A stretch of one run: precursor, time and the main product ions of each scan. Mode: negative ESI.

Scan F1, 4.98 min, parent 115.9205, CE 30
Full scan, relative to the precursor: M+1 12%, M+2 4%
# peak_mz|Intensity
99.9256|67
115.9204|1000

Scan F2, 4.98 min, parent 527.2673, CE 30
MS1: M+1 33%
# peak_mz|Intensity
96.9600|21
116.9280|8
117.9282|6
152.9960|5
527.2665|1000

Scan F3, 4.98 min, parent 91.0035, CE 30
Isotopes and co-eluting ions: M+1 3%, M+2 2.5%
# peak_mz|Intensity
44.9981|1000

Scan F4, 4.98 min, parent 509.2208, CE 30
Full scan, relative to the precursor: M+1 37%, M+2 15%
# peak_mz|Intensity
80.9653|109
96.9599|134
116.9283|1000
152.9956|122
178.8841|41
281.2479|753
305.1241|305
447.2115|65
463.2071|43
463.3081|115
473.1879|65
491.1946|135

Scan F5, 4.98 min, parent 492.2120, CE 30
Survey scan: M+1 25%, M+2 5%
# peak_mz|Intensity
61.9886|7
100.9333|29
101.9339|8
116.9282|53
117.9285|20
152.9962|7
296.1109|12
297.1169|13
430.2125|6
433.2597|6
434.2640|8
448.2248|14
474.2011|49
492.2106|1000

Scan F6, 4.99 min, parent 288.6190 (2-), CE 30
# peak_mz|Intensity
96.9600|29
288.6187|1000
480.2789|26
481.2864|6

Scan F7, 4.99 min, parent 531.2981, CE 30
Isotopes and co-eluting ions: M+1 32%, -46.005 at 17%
# peak_mz|Intensity
59.0342|38
80.9653|6
116.9283|95
441.1890|17
485.1884|23
485.2888|32
531.2969|1000

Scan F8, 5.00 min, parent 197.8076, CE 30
# peak_mz|Intensity
160.8418|257
162.8388|664
197.8077|1000

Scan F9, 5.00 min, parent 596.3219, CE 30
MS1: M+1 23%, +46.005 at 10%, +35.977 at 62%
# peak_mz|Intensity
188.0349|35
467.3188|401
514.2838|30
516.2839|62
578.3110|38
596.3203|1000

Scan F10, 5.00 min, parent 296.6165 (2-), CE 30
# peak_mz|Intensity
96.9599|39
296.6160|1000
496.2724|34
497.2766|9

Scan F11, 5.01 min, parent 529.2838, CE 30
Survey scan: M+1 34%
# peak_mz|Intensity
96.9598|11
439.1912|6
467.3165|5
483.1823|10
529.2798|1000

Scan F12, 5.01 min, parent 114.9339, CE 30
# peak_mz|Intensity
41.9985|7
97.9314|14
99.9258|22
114.9339|1000

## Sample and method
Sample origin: Mus musculus
Mass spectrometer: Thermo Orbitrap Exploris 120
Dose: 0 mg/kg
Material: ileal contents
Extract: 80% methanol-water
Time: 8 weeks
Strain: C57BL/6J
Treatment: saline control (gavage)
Dataset: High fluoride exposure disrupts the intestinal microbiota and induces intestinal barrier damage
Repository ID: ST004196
